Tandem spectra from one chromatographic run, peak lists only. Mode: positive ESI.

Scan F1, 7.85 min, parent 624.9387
99.0863 5
103.0421 6
117.0956 17
157.1281 5
175.1365 14
233.1777 10
313.2031 7
419.2274 8
477.2662 5
477.9912 7
535.3138 10
540.0026 15
558.0212 5
593.3487 5
598.4031 11
621.4172 10
622.0291 100
623.0314 15

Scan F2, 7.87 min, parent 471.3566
151.0798 31
152.0815 29
167.1078 27
321.2766 100
322.2874 31
335.2578 36
469.3187 27

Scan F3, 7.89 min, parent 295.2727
81.0753 75
83.0909 35
91.0592 32
93.0742 28
95.0907 100
97.1055 27
105.0750 36
107.0909 32
109.1058 51
119.0896 48
121.1053 45
123.1208 25
133.1049 57
135.1213 34
147.1210 58
149.1361 34
161.1373 31
245.2289 42

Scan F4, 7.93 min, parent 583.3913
99.0864 46
117.0586 86
117.0956 84
145.0922 68
175.1361 100
186.1249 55
233.1767 50
313.1980 40
331.1750 50
331.2183 39
389.2117 72
389.2636 58
447.2592 89
465.0193 41
505.2983 69
554.3752 99
554.8806 79
563.3386 51

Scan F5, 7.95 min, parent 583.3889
117.0582 94
117.0939 53
145.0920 66
157.1268 39
175.1376 66
255.1591 38
331.1772 37
331.2147 45
335.2612 42
389.2163 53
447.2618 64
447.2913 62
505.3086 48
554.3753 87
554.8710 100
563.3448 60

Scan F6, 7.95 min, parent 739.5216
86.1021 23
103.0446 5
116.0752 17
117.0967 12
120.0856 26
157.1268 4
175.1377 12
233.1696 10
263.1425 32
264.1444 6
346.2783 5
447.2947 4
459.3608 27
460.3614 8
477.3693 6
737.4864 100
737.9857 63

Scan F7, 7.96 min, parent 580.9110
117.0602 47
117.0960 81
131.0761 37
149.1010 27
175.1347 42
233.1823 33
313.2055 29
389.2161 51
389.2592 31
447.2524 44
447.2904 31
554.3688 100
554.8770 39
563.3514 37
577.4014 34
579.3489 43

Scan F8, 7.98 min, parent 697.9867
99.0861 23
103.0432 29
117.0955 100
118.0983 25
157.1275 20
175.1381 100
186.1279 24
233.1778 31
291.2188 20
389.2558 22
449.2327 19
565.3158 22
623.3636 23
671.4519 27
681.4050 28
694.4771 39
694.9659 45
695.4370 23

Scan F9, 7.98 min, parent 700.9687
99.0867 31
103.0437 28
117.0958 100
157.1089 41
175.1355 95
186.1283 25
233.1746 48
313.2036 33
333.1537 27
371.2468 26
389.2542 56
391.1987 39
449.2424 38
507.2808 27
623.3646 39
624.3676 27
671.4401 28
681.3986 30

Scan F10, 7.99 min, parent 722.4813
99.0854 25
103.0449 27
115.0807 23
117.0955 100
157.1051 22
175.1366 97
186.1303 38
233.1785 29
319.1381 18
377.1756 26
389.2564 20
435.2260 20
493.2627 17
505.3266 18
551.3043 23
609.3516 19
667.3852 54
693.4562 18

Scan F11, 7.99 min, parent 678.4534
87.0501 22
103.0428 35
117.0961 100
157.1082 23
175.1359 75
186.1287 25
233.1783 34
255.1600 23
313.2004 31
371.2419 18
389.2573 22
405.2115 22
463.2520 33
521.2932 26
579.3386 23
637.3719 17
649.9361 22
675.4474 21

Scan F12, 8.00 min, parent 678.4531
87.0492 41
99.0869 28
103.0429 42
115.0806 24
117.0957 100
157.1075 51
157.1265 29
175.1349 46
233.1801 31
331.2078 24
347.1684 25
389.2540 24
405.2057 30
463.2530 34
521.2944 34
579.3318 48
637.3788 33
649.9383 26

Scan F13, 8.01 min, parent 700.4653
99.0843 34
103.0442 31
117.0950 100
133.0893 26
157.1240 27
158.0796 31
175.1362 69
233.1782 42
313.2032 27
333.1520 37
389.2530 38
391.1979 26
447.2910 30
507.2802 26
565.3198 46
623.3622 36
671.4494 27
681.3948 31

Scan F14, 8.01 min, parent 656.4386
99.0870 37
103.0437 60
108.0905 36
117.0951 100
157.1262 26
175.1364 78
233.1787 40
313.1996 33
331.2126 29
361.1870 27
419.2267 32
447.2962 27
477.2625 24
505.3351 23
535.3065 23
593.3558 35
627.4164 28
651.3878 41

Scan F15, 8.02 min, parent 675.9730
87.0498 24
99.0852 37
103.0439 38
117.0956 100
157.1072 34
157.1263 20
175.1361 65
191.0965 18
233.1775 34
313.2018 22
389.2540 33
405.2106 35
521.2963 27
579.3392 24
637.3755 26
649.4367 19
672.4504 30
672.9506 26

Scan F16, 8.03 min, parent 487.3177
107.0906 8
123.1214 7
135.1209 5
147.1209 7
149.1345 5
154.0657 5
169.0917 9
181.0891 6
195.1065 7
197.0845 100
198.0869 16
203.1094 5
211.0999 6
219.1033 5
223.0963 5
231.1057 12
237.1177 9
263.1297 9

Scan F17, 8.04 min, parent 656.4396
87.0500 22
115.0802 26
117.0949 100
157.1252 18
175.1360 53
186.1302 18
233.1762 26
361.1878 18
371.2434 20
389.2545 21
419.2236 32
447.2947 31
477.2713 39
535.3124 29
593.3479 42
627.4201 18
627.9208 23
651.3945 35

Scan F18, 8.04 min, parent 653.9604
103.0428 28
108.0896 21
117.0955 100
157.1255 27
175.1356 82
186.1271 23
233.1758 35
313.1986 25
361.1853 27
371.2422 20
389.2551 23
419.2236 19
477.2631 20
535.3099 34
593.3524 34
627.4208 50
650.4294 23
651.3983 36

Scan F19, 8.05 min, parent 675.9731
99.0851 21
103.0433 31
117.0954 100
163.1004 28
175.1371 89
186.1301 23
209.1079 19
233.1774 29
313.2036 21
389.2504 20
405.2122 21
463.2528 26
521.2959 33
579.3420 26
637.3808 29
672.4513 93
672.9423 27
673.4542 23

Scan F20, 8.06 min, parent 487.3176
93.0752 7
95.0893 12
107.0885 8
109.1061 9
121.1067 7
123.1207 9
147.1210 7
151.0795 7
169.0871 9
181.0908 12
197.0846 100
198.0880 14
219.1024 7
231.1031 12
237.1096 13
249.1156 8
263.1292 6
487.3129 8

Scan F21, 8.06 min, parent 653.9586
117.0964 100
147.0674 36
157.1066 27
175.1364 81
186.1287 30
205.1072 26
233.1765 51
361.1888 30
389.2525 34
419.2230 30
477.2699 45
535.3093 26
593.3480 36
627.4241 38
627.9255 28
650.4362 87
651.4006 42
652.3884 30

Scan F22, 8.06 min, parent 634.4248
99.0849 32
103.0443 31
115.0779 41
117.0956 100
157.1077 27
175.1373 87
186.1292 29
233.1803 50
375.2006 49
389.2522 31
433.2425 29
447.3016 23
491.2809 37
549.3246 42
605.4184 39
605.8983 26
607.3695 42
632.4136 31

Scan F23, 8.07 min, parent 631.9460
87.0501 36
103.0459 52
108.0909 38
117.0950 100
175.1371 57
179.1022 39
233.1824 42
371.2487 44
375.1995 50
389.2583 48
433.2420 46
491.2847 56
549.3289 33
605.4059 68
607.3706 36
628.4259 57
628.9313 32
629.4226 35

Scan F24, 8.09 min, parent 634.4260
103.0445 87
108.0918 45
115.0805 33
117.0956 99
133.0901 31
157.1059 38
175.1372 100
186.1288 28
233.1788 35
331.2141 39
375.2003 38
433.2442 54
437.2638 32
487.3302 30
491.2864 41
549.3256 48
607.3652 35
631.4062 34

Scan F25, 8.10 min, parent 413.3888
149.0998 100
150.1021 14
151.0793 54
174.1052 4
175.1149 6
177.0898 4
177.1323 7
189.1302 49
190.1359 5
191.1095 16
203.1443 6
205.1232 10

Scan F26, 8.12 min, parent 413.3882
121.1073 6
123.1200 6
135.1211 8
149.1005 100
150.1022 17
151.0796 50
152.0847 8
189.1303 49
190.1332 6
191.1109 16
205.1269 19

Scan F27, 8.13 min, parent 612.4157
117.0582 41
117.0953 100
175.1362 99
184.0798 31
186.1315 32
233.1762 41
313.2034 38
331.1760 45
331.2127 45
389.2197 64
447.2590 47
505.3005 56
563.3330 32
583.3952 95
583.8942 70
584.3984 38
609.3382 41

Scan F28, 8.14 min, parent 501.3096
498.3650 8
499.2762 9
499.3417 100

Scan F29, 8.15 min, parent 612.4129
117.0574 34
117.0944 100
131.0742 33
149.1352 41
175.0988 33
175.1374 57
184.0768 72
269.1967 31
389.2183 47
389.2546 89
447.2561 35
484.3544 62
505.3074 56
563.3438 83
583.3932 46
583.9015 51
609.2948 31
609.3498 45

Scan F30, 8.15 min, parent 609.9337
115.0822 44
117.0959 100
157.1082 41
175.1365 94
233.1779 45
326.2181 75
331.2083 46
389.2147 36
447.2553 39
485.3580 34
563.3405 37
583.3939 39
583.9003 36
584.4158 39
606.4214 36
607.4069 66
607.4543 61
608.3562 53

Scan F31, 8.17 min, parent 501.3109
499.3421 100

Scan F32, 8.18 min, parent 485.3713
321.2794 34
322.2812 8
482.2621 24
482.3743 15
483.2652 13
483.3830 100

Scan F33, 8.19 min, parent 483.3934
165.0962 6
321.2818 10
399.3231 8
400.3300 4
480.3156 5
481.2574 100
481.3663 86

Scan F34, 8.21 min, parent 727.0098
87.0509 37
99.0844 22
103.0447 19
115.0788 24
117.0952 100
157.1255 28
175.1380 83
233.1771 36
333.1585 23
389.2567 36
505.3332 19
623.3615 30
681.4032 19
722.9796 25
723.4852 79
723.9793 40
724.4772 19
725.4907 28

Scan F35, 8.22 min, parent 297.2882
69.0764 33
81.0765 37
83.0908 56
93.0746 60
95.0911 70
97.0688 22
97.1059 42
107.0907 57
109.1057 44
111.0844 22
121.1053 69
125.1005 19
135.1204 100
139.1162 19
149.1371 68
163.1525 27
247.2461 30
265.2557 28

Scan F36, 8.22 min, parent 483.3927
321.2826 10
399.3245 9
451.3627 5
453.3715 11
454.3759 7
465.3783 4
480.3188 6
480.3658 5
481.2576 76
481.3691 100

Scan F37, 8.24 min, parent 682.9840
87.0493 47
99.0865 29
103.0446 40
117.0957 98
118.0976 23
157.1086 23
157.1272 33
175.1365 100
186.1275 48
233.1785 65
331.2097 25
419.2258 30
593.3538 30
651.3937 32
652.3947 27
656.4465 29
679.4575 40
680.5071 28

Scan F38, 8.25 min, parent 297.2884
69.0752 18
79.0604 25
81.0755 38
83.0909 51
93.0748 53
95.0908 64
97.0694 27
97.1057 37
107.0900 59
109.1062 41
111.0848 24
111.1217 23
121.1049 80
125.1001 19
135.1206 100
149.1367 52
163.1524 29
247.2444 30

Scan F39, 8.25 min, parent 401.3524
95.0904 9
97.0693 58
109.0695 100
109.1058 9
110.0727 9
121.1058 9
123.0848 19
135.1209 11
147.1203 10
149.1375 9
159.1205 8
161.1365 8
163.1156 8
177.1299 11
299.2389 16
365.3221 9
383.3334 28
384.3344 11

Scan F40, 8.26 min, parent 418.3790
95.0897 30
107.0902 22
119.0898 23
121.1052 43
135.1216 45
145.1056 22
147.1225 47
149.1383 37
161.1345 37
163.1539 21
173.1360 24
175.1504 31
187.1528 23
283.2438 21
367.3413 34
382.3473 34
400.3578 100
401.3627 34

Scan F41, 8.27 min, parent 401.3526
81.0754 7
95.0898 9
97.0697 66
109.0694 100
109.1055 9
110.0723 7
121.1053 10
123.0850 18
135.1212 9
147.1211 10
149.1361 7
159.1205 9
161.1362 8
173.1367 8
177.1314 10
299.2401 14
365.3225 7
383.3336 21

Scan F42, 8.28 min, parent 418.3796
81.0753 26
95.0907 34
107.0898 33
109.1071 35
121.1052 81
123.0472 31
135.1223 41
147.1202 66
149.1387 54
159.1195 22
161.1369 47
163.1508 29
175.1503 34
255.2105 26
367.3358 38
382.3486 43
400.3584 100
401.3588 32

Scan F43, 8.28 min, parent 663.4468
115.0805 56
117.0949 100
157.1282 45
175.1372 95
233.1780 48
313.1978 71
331.2110 43
375.1983 55
433.2436 43
447.2959 36
491.2874 53
549.3203 61
607.3715 37
634.4263 36
634.9182 47
660.4386 35
661.4149 39
661.4642 51

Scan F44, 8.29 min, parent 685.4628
103.0450 37
115.0805 48
117.0951 99
131.0757 46
175.1370 100
177.1171 31
186.1284 30
233.1751 65
255.1591 28
313.1996 38
331.2092 30
389.2553 48
477.2665 26
621.4678 30
625.7419 26
651.3924 34
656.4387 48
683.4905 26

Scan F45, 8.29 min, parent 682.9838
103.0443 16
115.0795 12
117.0956 31
175.1375 19
233.1767 17
291.2127 11
361.1821 14
389.2527 20
419.2309 16
535.3098 11
621.4725 11
678.9524 19
679.4554 100
679.9570 41
680.4609 26
680.5049 13
681.4067 14

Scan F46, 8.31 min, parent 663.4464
103.0441 52
115.0823 73
117.0966 100
131.0761 75
133.0854 44
157.1184 42
175.1347 84
233.1781 42
255.1602 40
331.2074 45
375.1975 50
433.2411 41
505.3288 44
621.4240 41
660.0885 40
660.4330 94
660.7619 65
661.4611 74

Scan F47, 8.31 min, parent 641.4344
115.0804 31
117.0628 23
117.0967 100
175.1340 54
233.1751 34
313.2024 32
331.2121 24
389.2139 39
389.2525 47
429.2794 36
447.2570 31
447.2969 28
505.3203 46
563.3309 25
581.3816 37
612.4202 41
612.9170 48
621.3862 57

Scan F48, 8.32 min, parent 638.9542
87.0489 24
115.0808 25
117.0953 100
157.1257 34
175.1355 52
177.1180 25
233.1785 54
331.2181 26
389.2088 31
389.2529 41
447.3000 39
563.3379 45
612.4148 68
612.9200 48
621.3857 42
635.4106 48
635.7299 25
637.4327 26

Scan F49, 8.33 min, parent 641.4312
99.0838 31
115.0781 26
117.0958 100
131.0737 31
157.1279 34
175.1020 41
175.1366 63
233.1782 41
313.1994 36
331.2173 26
389.2165 30
389.2544 54
447.2574 70
505.3094 32
563.3480 77
612.4202 63
612.9122 38
621.3828 48

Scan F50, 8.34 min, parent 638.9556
99.0846 29
115.0807 38
117.0596 33
117.0949 100
133.0898 38
175.1361 84
186.1114 31
233.1751 40
389.2143 58
389.2535 41
447.2560 48
447.2975 33
505.3326 41
563.3414 42
612.4122 41
621.3971 44
635.4243 52
636.0713 39

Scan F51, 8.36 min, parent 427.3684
109.1060 4
135.0840 4
137.0992 5
149.1006 12
163.1149 6
165.0950 100
166.0988 12
177.0954 15
191.1094 8
203.1106 11
205.1264 14
231.1427 4

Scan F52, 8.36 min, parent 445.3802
83.0898 7
95.0917 5
109.1040 7
121.1045 5
123.1223 5
139.0784 5
149.0997 15
163.1148 14
165.0952 100
166.0991 15
177.0943 15
191.1113 11
201.1333 5
203.1082 5
203.1489 8
205.1264 34
231.1402 6
427.3563 11

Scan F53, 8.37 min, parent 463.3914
149.0994 10
163.1160 7
165.0950 100
166.0984 12
177.0956 10
191.1100 12
203.1107 10
203.1474 5
205.1257 18
219.1407 7
231.1419 7
345.2816 4
427.3595 23
428.3613 8

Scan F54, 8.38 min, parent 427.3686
109.1050 4
137.1013 9
149.0997 14
151.0802 4
163.1140 9
165.0944 100
166.0993 14
175.1181 6
177.0943 12
191.1105 12
203.1094 7
205.1257 14

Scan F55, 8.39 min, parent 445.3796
123.1221 5
149.1002 8
151.0792 5
165.0945 100
166.0984 10
175.1154 8
177.0933 17
187.1184 5
189.1341 7
191.1118 8
201.1334 6
203.1101 7
204.1196 6
205.1247 20
217.1204 6
427.3592 8
443.3107 6
443.3427 7

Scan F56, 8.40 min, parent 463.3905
69.0750 4
83.0905 4
149.1002 11
163.1153 11
165.0950 100
166.0986 13
177.0950 17
189.0931 7
191.1106 11
203.1098 9
205.1257 21
217.1275 7
219.1410 6
231.1413 9
233.1566 5
359.2942 5
427.3580 21
428.3636 8

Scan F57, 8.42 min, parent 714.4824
99.0851 43
103.0422 31
117.0950 57
157.1095 48
175.1371 100
186.1278 83
233.1768 73
255.1588 31
361.1853 35
389.2534 84
390.2577 30
419.2253 71
447.2946 66
477.2682 63
535.3079 40
593.3505 46
651.3936 69
709.4343 47

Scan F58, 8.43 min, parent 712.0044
103.0436 41
117.0962 100
157.1281 33
175.1362 77
186.1254 24
233.1792 25
331.2130 29
361.1848 35
389.2556 23
419.2296 27
447.2931 46
477.2736 22
505.3372 22
535.3105 34
593.3494 46
651.3946 55
708.4846 28
709.4319 39

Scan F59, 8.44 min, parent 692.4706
103.0444 68
117.0965 80
157.1079 37
157.1269 25
175.1390 100
186.1297 40
233.1777 22
255.1627 23
313.1971 28
331.2115 23
375.1998 26
389.2530 27
433.2427 37
447.2943 28
491.2930 30
549.3295 35
607.3787 23
665.4109 28

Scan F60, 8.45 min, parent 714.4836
99.0841 23
103.0444 37
115.0808 27
117.0967 100
131.0745 30
157.1089 34
175.1380 61
186.1279 27
233.1795 37
331.2113 28
389.2536 36
419.2281 24
447.2947 36
477.2696 34
535.3098 25
593.3542 39
651.4011 34
709.4288 50

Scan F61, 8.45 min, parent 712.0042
99.0845 38
103.0438 43
115.0801 46
117.0954 99
157.1068 27
157.1248 26
175.1358 94
233.1764 59
313.2011 32
389.2572 33
447.2984 28
535.3120 29
651.3856 34
708.4805 100
708.7952 62
708.9912 40
709.1329 77
709.4651 85

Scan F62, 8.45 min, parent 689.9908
99.0863 30
103.0437 52
115.0787 23
117.0957 100
157.1260 33
161.0828 31
175.1373 71
186.1285 21
233.1805 43
375.1887 20
389.2534 35
433.2419 48
447.2964 26
491.2861 30
607.3656 37
663.4534 21
665.4059 32
687.4516 21

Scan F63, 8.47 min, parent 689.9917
108.0906 24
115.0810 27
117.0945 100
157.1079 21
157.1266 26
175.1357 63
186.1290 32
233.1769 26
375.2036 33
389.2583 25
433.2423 22
491.2754 22
549.3240 24
607.3668 35
663.4509 28
665.4122 36
686.4664 36
687.4803 30

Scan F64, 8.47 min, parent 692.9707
103.0431 27
115.0791 25
117.0955 100
157.1088 61
157.1253 55
175.1364 41
186.1257 29
375.2054 40
389.2528 52
429.2889 25
433.2417 56
491.2833 27
505.3342 25
549.3303 35
607.3671 30
663.4526 27
665.4091 24
690.4496 34

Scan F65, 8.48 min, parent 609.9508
109.1054 9
117.0957 7
121.1056 7
135.1208 11
149.1360 11
161.1356 6
163.1514 10
189.1685 13
191.1830 10
203.1837 10
205.1972 12
217.1986 11
257.2289 12
259.2472 8
285.2607 12
369.3542 100
370.3574 32
389.2519 7

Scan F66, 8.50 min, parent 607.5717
117.0953 8
135.1214 11
137.1374 7
149.1367 10
163.1516 11
175.1503 8
179.1828 7
189.1679 13
203.1823 14
205.1989 11
217.1994 10
243.2142 9
257.2300 13
259.2454 10
285.2616 14
369.3540 100
370.3581 32
606.0450 7

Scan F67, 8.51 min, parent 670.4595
117.0949 100
157.1076 38
157.1260 21
175.1355 53
186.1282 34
215.1490 21
244.1688 25
255.1654 24
313.2016 21
389.2172 37
389.2483 28
447.2628 39
505.2991 32
505.3302 27
563.3717 21
621.3835 26
622.3898 23
641.4373 25

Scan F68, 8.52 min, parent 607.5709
95.0892 9
109.1056 11
121.1055 10
123.1213 8
135.1214 15
149.1378 15
161.1369 9
175.1508 10
179.1837 11
189.1676 12
203.1825 14
205.1978 10
217.1991 11
243.2137 10
257.2309 12
285.2599 14
369.3534 100
370.3586 25

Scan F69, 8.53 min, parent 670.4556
81.0376 24
89.0653 20
115.0797 28
117.0588 31
117.0954 100
157.1242 44
175.1372 56
255.1624 30
389.2515 30
429.2859 24
447.2598 37
447.2916 42
505.3338 20
506.3042 21
563.3405 31
563.3828 21
621.3749 27
622.3781 25

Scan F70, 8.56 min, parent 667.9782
115.0800 27
117.0585 24
117.0947 80
175.1376 44
186.1253 25
447.2549 26
447.3015 21
505.2961 24
610.0737 22
641.4395 38
641.9335 26
663.9551 21
664.4575 63
664.7623 93
664.9536 37
665.0986 100
665.4297 100
665.7696 36

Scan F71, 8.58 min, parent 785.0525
87.0494 34
99.0864 36
108.0906 22
115.0799 53
117.0953 94
157.1265 66
175.1359 84
186.1276 38
233.1752 43
313.2001 27
389.2503 22
447.2972 34
623.3611 37
739.4477 23
781.0250 69
781.5274 100
782.0273 73
782.5338 21

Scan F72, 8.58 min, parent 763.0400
81.0357 27
99.0860 41
115.0796 30
117.0952 91
157.1063 38
157.1262 36
175.1365 100
233.1772 41
291.2218 32
331.2135 29
347.1657 29
389.2498 34
447.2972 28
463.2545 33
637.3764 33
695.4233 29
753.4635 33
759.5043 31

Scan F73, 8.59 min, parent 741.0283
87.0481 20
99.0861 30
103.0425 21
115.0805 22
117.0959 100
157.1086 25
157.1263 30
175.1358 69
186.1284 20
233.1788 40
389.2550 31
438.2892 27
447.2955 26
467.3110 19
496.3322 19
505.3345 23
651.3903 25
737.4965 20

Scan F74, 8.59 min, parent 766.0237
99.0857 28
108.0904 25
117.0961 100
157.1077 30
157.1279 43
175.1361 68
186.1290 47
215.1480 24
233.1769 59
313.2019 28
331.2127 36
389.2491 45
405.2116 24
447.2935 37
463.2533 26
505.3379 33
637.3752 31
753.4534 31

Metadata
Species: Mus musculus
MS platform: impact
Preparation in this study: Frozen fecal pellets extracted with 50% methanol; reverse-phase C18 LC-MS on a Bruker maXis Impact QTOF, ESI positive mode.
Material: feces
Time: day 35 post-infection
Health: Chagas disease (infected)
Extract: 50% methanol
Treatment: Trypanosoma cruzi infection (CL+Luc)
Latitude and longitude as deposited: 32.84 N, 117.26 W
Infection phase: post
Method: LC-MS C18 positive ESI, maXis Impact
Repository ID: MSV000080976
